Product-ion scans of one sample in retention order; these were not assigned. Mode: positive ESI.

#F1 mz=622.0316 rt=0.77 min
strong (>30%): 622.032
medium (5-30%): 189.941 202.979 251.915 289.939 292.934 334.942 336.938 430.189 431.912 456.008 476.009 532.036 540.005 542.693 551.986 558.005 558.372

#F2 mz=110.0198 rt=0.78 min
strong (>30%): 87.003 90.006 99.013 110.021

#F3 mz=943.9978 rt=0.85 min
strong (>30%): 943.998
medium (5-30%): 253.866 309.181 573.623 612.206 622.033 624.787 734.736 784.532 791.237
weak (<5%): 611.576 689.863 847.871

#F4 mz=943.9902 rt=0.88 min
strong (>30%): 943.991
medium (5-30%): 288.807 327.031 384.979 597.772

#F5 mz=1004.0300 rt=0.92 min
strong (>30%): 943.993 944.993 945.997
medium (5-30%): 228.122 570.699 622.031 745.043 784.228 818.559 869.488 907.640 926.408 941.787 944.724 945.039 948.251 984.376

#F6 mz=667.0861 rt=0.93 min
strong (>30%): 622.036 623.029
medium (5-30%): 228.912 267.943 289.967 335.928 375.089 413.971 429.091 477.983 493.999 540.001 558.011 621.959 631.843
weak (<5%): 195.063 353.955 623.287

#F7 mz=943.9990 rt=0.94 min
strong (>30%): 943.986
medium (5-30%): 148.036 254.021 390.807 531.849 554.808 554.844 571.879 704.318 755.039 764.072 785.888 793.390 865.747 886.909 930.074

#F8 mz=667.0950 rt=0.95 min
strong (>30%): 622.030
medium (5-30%): 186.048 226.921 244.082 247.927 268.924 310.996 351.950 456.987 477.990 540.002 551.986 558.032 623.033
weak (<5%): 250.911 423.242 430.759 475.978

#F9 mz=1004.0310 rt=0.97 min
strong (>30%): 943.991
medium (5-30%): 534.762 547.010 687.807 715.127 943.524 944.106 945.007 945.134 955.857 988.741

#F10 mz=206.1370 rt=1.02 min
strong (>30%): 206.139
medium (5-30%): 84.026 97.990 105.066 112.993 165.936 175.117 184.970 186.936 186.952 188.125 190.014

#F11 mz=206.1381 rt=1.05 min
strong (>30%): 206.136
medium (5-30%): 102.053 163.938 168.012 181.013
weak (<5%): 186.880

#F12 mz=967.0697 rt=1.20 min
strong (>30%): 922.013
medium (5-30%): 677.976 789.989 923.017

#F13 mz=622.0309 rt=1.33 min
strong (>30%): 622.027
medium (5-30%): 351.959 477.981 540.002
weak (<5%): 190.969 285.949 287.938 288.928 318.999 331.955 342.019 349.965 388.002 394.016 413.975 414.970 415.951 541.002

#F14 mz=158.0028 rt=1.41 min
strong (>30%): 106.992 158.003
medium (5-30%): 107.023 128.943 141.109

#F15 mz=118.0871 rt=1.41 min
strong (>30%): 118.083
medium (5-30%): 98.987

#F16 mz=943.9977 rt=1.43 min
strong (>30%): 943.989
medium (5-30%): 595.707 650.637 654.937 742.019 774.648 793.505 844.512
weak (<5%): 708.527 928.337

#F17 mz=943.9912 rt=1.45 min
strong (>30%): 943.994
medium (5-30%): 170.080 527.228 602.022 807.987 886.935 906.754 925.105

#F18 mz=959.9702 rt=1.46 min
strong (>30%): 228.122 959.968
medium (5-30%): 208.096 493.853 566.858 619.097 712.077 751.245 829.983 944.001 944.560
weak (<5%): 957.981

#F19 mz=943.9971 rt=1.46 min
strong (>30%): 943.987
medium (5-30%): 226.111 363.830 414.116 579.065 659.984 677.181
weak (<5%): 458.775 851.856

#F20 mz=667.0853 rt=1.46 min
strong (>30%): 622.036
medium (5-30%): 223.882 243.943 267.927 269.946 349.972 393.964 394.792 412.249 413.984 414.840 455.992 458.006 465.858 492.831 623.035 623.069 624.038

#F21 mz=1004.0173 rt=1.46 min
strong (>30%): 943.992
medium (5-30%): 366.036 670.672 703.888 710.123 712.169 739.465 803.987 864.633 895.115 922.042 944.988

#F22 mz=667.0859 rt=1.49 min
strong (>30%): 622.034
medium (5-30%): 186.957 247.926 287.941 309.968 329.958 351.947 395.961 411.974 413.990 415.978 429.093 455.981 475.080 540.003 622.096 622.981 623.037

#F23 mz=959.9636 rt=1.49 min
strong (>30%): 959.972
medium (5-30%): 140.073 208.099 473.947 659.986 702.798 730.696 754.785 888.185 922.000 958.031
weak (<5%): 586.681

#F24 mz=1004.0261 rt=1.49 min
strong (>30%): 943.978
medium (5-30%): 251.164 679.996 702.824 717.690 739.755 784.872 938.850 944.190 944.973 945.005 957.933
weak (<5%): 951.471

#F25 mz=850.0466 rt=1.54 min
strong (>30%): 808.013 850.056
medium (5-30%): 170.078 215.963 319.935 409.947 421.783 431.929 503.971 563.976 675.994 676.972 733.457 767.096 770.985 809.027 810.005 848.022

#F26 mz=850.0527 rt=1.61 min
strong (>30%): 574.013 808.002
medium (5-30%): 228.116 246.051 297.762 299.925 339.938 410.007 431.934 437.928 482.987 543.974 738.817 743.572 752.642 793.743 808.067 809.050

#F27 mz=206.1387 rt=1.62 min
strong (>30%): 188.125 206.141
medium (5-30%): 76.079 149.117 166.962 170.121 181.955 187.949 188.001 188.092

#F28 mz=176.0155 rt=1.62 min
strong (>30%): 106.990 116.979 158.003 158.960
medium (5-30%): 130.008 158.108

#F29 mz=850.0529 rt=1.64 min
strong (>30%): 807.999
medium (5-30%): 230.124 246.949 267.987 276.975 357.724 525.814 543.756 582.026 635.980 655.965 686.565 774.074 807.823 808.099 809.003 809.053 811.706

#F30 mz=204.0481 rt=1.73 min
strong (>30%): 204.047
medium (5-30%): 112.074 155.012 156.100 162.962 174.106 186.112 186.962 187.020 188.129 189.039
weak (<5%): 154.985 158.988

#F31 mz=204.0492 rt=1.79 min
strong (>30%): 187.021 204.048
medium (5-30%): 92.060 174.111 186.109 188.023 188.123
weak (<5%): 197.193

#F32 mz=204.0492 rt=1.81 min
strong (>30%): 187.020 204.048
medium (5-30%): 101.061 107.051 120.055 123.084 137.021 163.948 168.112 174.109 184.959 186.936 186.958
weak (<5%): 162.993 177.102

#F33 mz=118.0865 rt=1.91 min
strong (>30%): 118.086
medium (5-30%): 113.987

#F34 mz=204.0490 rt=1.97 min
strong (>30%): 187.024 204.049
medium (5-30%): 104.062 188.024
weak (<5%): 103.077 168.099 169.082 177.981 186.110 186.958 187.064

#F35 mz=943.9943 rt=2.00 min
strong (>30%): 229.125 256.107 299.134 473.188 515.041 537.693 742.761 758.138 808.866 843.706 868.386 879.016

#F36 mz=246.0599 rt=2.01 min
strong (>30%): 204.048
medium (5-30%): 104.076 115.007 186.107 187.025 205.048 206.047 244.059
weak (<5%): 227.273

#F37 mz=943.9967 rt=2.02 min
strong (>30%): 943.988
medium (5-30%): 418.892 513.973 588.158 735.809 789.899 860.602 892.348 930.616

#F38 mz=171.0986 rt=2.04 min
strong (>30%): 171.099
medium (5-30%): 90.900 125.983 130.007 130.053 131.929 154.020

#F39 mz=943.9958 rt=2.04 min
strong (>30%): 943.986
medium (5-30%): 479.737 609.800 616.229 653.625 775.772 788.486 813.158 838.825 845.932 859.181 874.976
weak (<5%): 582.699

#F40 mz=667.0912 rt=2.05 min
strong (>30%): 622.035
medium (5-30%): 223.925 229.918 233.983 303.885 331.955 333.949 351.289 393.969 404.910 456.064 540.007 623.018 623.992
weak (<5%): 558.013

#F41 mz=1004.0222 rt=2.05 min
strong (>30%): 943.996
medium (5-30%): 98.005 240.073 384.211 587.838 763.664 829.590 912.100 921.946 922.044 945.004 946.029 956.304 959.451

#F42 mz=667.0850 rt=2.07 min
strong (>30%): 622.030
medium (5-30%): 148.857 227.919 227.985 228.906 269.934 352.940 476.001 540.007 541.020 590.678 592.838 623.036 653.113
weak (<5%): 414.949 451.162 562.800

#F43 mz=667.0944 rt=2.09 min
strong (>30%): 622.029
medium (5-30%): 169.960 247.923 352.965 372.098 385.096 393.966 394.971 409.079 413.978 455.983 534.031 537.099 541.004 544.169 623.028 624.030 665.314

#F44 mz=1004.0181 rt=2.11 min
strong (>30%): 943.990
medium (5-30%): 208.093 262.876 424.173 578.849 592.716 610.757 770.769 861.494 890.855 913.888 920.947 922.051 923.966 945.007 946.082 947.916 972.113

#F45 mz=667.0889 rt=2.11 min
strong (>30%): 622.030
medium (5-30%): 229.919 239.241 351.877 365.408 394.965 413.977 447.175 477.982 539.996 555.268 558.024 581.227 621.960 622.507 622.988 623.031 623.258

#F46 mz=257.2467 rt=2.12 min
strong (>30%): 257.245
medium (5-30%): 85.102 87.044 95.084 133.102 173.145 181.937 196.104

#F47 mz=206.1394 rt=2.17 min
strong (>30%): 206.136
medium (5-30%): 145.986 149.023 169.107 186.954 188.025

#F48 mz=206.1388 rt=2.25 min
strong (>30%): 206.136
medium (5-30%): 85.064 124.965 170.121 186.962 188.025 188.128 188.993

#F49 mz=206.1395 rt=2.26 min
strong (>30%): 206.141
medium (5-30%): 76.074 84.956 134.916 153.979 163.043 183.077 186.963 188.129 190.131
weak (<5%): 104.058 163.942 181.944 181.964

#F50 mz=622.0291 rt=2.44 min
strong (>30%): 622.027
medium (5-30%): 269.938 374.962 540.009 558.015
weak (<5%): 183.995 224.010 228.908 243.939 266.992 292.926 331.953 349.955 373.983 397.948 411.977 478.002 478.150

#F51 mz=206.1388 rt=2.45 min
strong (>30%): 206.135
medium (5-30%): 76.081 85.025 102.120 103.076 145.931 163.936 188.129
weak (<5%): 102.026 102.069

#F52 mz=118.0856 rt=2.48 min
strong (>30%): 118.087
medium (5-30%): 117.105
weak (<5%): 118.441

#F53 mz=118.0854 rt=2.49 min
strong (>30%): 118.086
medium (5-30%): 77.007 108.968

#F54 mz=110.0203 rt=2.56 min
strong (>30%): 87.004
medium (5-30%): 98.909 108.121

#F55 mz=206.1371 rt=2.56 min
strong (>30%): 206.136
medium (5-30%): 101.940 162.097 167.013 169.045 175.116 188.993

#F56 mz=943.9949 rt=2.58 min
strong (>30%): 943.988
medium (5-30%): 410.954 446.853 467.758 557.935 591.653 613.904 627.857 708.868 721.150
weak (<5%): 309.124 698.831 855.767 864.742 921.992

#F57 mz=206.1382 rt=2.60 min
strong (>30%): 187.117 206.136
medium (5-30%): 102.056 105.030 171.132

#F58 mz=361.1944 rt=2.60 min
strong (>30%): 151.074 163.074 223.100 227.124 267.129 299.158 329.163 341.928 342.070
medium (5-30%): 177.086 195.096 217.140 255.080 268.114 286.144 309.081 334.064 343.187

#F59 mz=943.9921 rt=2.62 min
strong (>30%): 943.988
medium (5-30%): 235.090 438.197 533.923 566.735 711.838 716.888 724.088 733.004 755.691 768.492 771.160 820.110 825.707 835.760 881.823 906.201 924.482

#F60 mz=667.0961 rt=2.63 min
strong (>30%): 622.026 623.034
medium (5-30%): 208.094 211.044 283.011 290.934 399.950 419.148 438.880 457.974 488.727 528.859 609.279 665.141
weak (<5%): 456.006 540.016 596.826 628.044

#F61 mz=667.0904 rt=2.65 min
strong (>30%): 622.023
medium (5-30%): 202.996 284.964 293.166 315.821 319.357 351.953 359.013 458.987 496.966 585.217 622.415 623.006 623.042 648.986

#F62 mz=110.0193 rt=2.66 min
strong (>30%): 77.992 78.004 87.005 99.012

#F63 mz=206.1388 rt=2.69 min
strong (>30%): 206.141
medium (5-30%): 117.929 165.942 188.027 188.126
weak (<5%): 84.962

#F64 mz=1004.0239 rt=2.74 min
strong (>30%): 943.984
medium (5-30%): 381.001 419.158 497.980 608.627 674.009 782.681 802.657 865.357 919.890 937.803 944.091 944.979 985.007
weak (<5%): 606.769 766.084 848.592

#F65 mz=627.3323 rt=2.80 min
strong (>30%): 325.159
medium (5-30%): 263.129 287.002 291.926 321.129 326.192 327.153 338.028 368.086 371.106 459.975 539.156 624.022

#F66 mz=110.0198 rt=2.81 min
strong (>30%): 87.003 98.512
medium (5-30%): 90.524 97.517 99.011

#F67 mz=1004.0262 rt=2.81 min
strong (>30%): 943.993
medium (5-30%): 281.145 467.856 493.599 520.835 617.041 653.739 671.287 702.793 707.626 753.406 798.958 828.871 872.008 927.802 945.024
weak (<5%): 518.956 779.299

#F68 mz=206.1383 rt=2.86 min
strong (>30%): 206.141
medium (5-30%): 97.987 102.059 157.034 165.890 170.115 176.121 177.007 189.127
weak (<5%): 171.085

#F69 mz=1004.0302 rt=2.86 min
strong (>30%): 943.996
medium (5-30%): 213.052 228.126 467.425 539.862 543.867 552.901 635.892 678.175 685.371 843.910 853.788 887.335 935.776 944.766 945.005 945.058 946.098

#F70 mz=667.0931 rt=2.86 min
strong (>30%): 540.012 622.030 623.027
medium (5-30%): 228.970 232.990 247.924 333.945 346.911 413.974 434.078 475.988 517.998 541.015 559.016 594.124 609.203 621.972 622.083

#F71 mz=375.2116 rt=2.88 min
strong (>30%): 163.071 177.085 239.124 267.129 343.181 361.197
medium (5-30%): 165.090 195.095 206.073 207.096 237.119 248.116 283.154 285.146 311.152 314.151 344.184 362.200

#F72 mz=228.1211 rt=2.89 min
strong (>30%): 228.118
medium (5-30%): 145.927 186.972 211.090 211.205

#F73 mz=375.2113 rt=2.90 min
strong (>30%): 163.072 195.097 267.130 285.139 311.160 314.156 343.182
medium (5-30%): 165.088 177.089 206.078 207.100 208.097 238.104 239.123 282.128 283.153 284.151 361.191

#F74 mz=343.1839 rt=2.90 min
strong (>30%): 163.074 177.089 195.100 235.103 267.131
medium (5-30%): 189.039 202.109 206.062 207.102 239.122 253.912 280.788 282.131 285.134 311.167 325.124 341.188 343.188

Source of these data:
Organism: Homo sapiens
Acquired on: maXis
Preparation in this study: Saliva extracted with methanol-water (4:1); reverse-phase C18 LC-MS/MS, positive electrospray ionisation, maXis QTOF; features processed with MZmine2 and GNPS.
Extract: methanol-water (4:1)
Method: C18 reverse phase, ESI positive, maXis
Clinical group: healthy, caries free
Material: saliva
Dentition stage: Primary
Project: Children Saliva
Keywords: Saliva Childhood Caries Health
Accession: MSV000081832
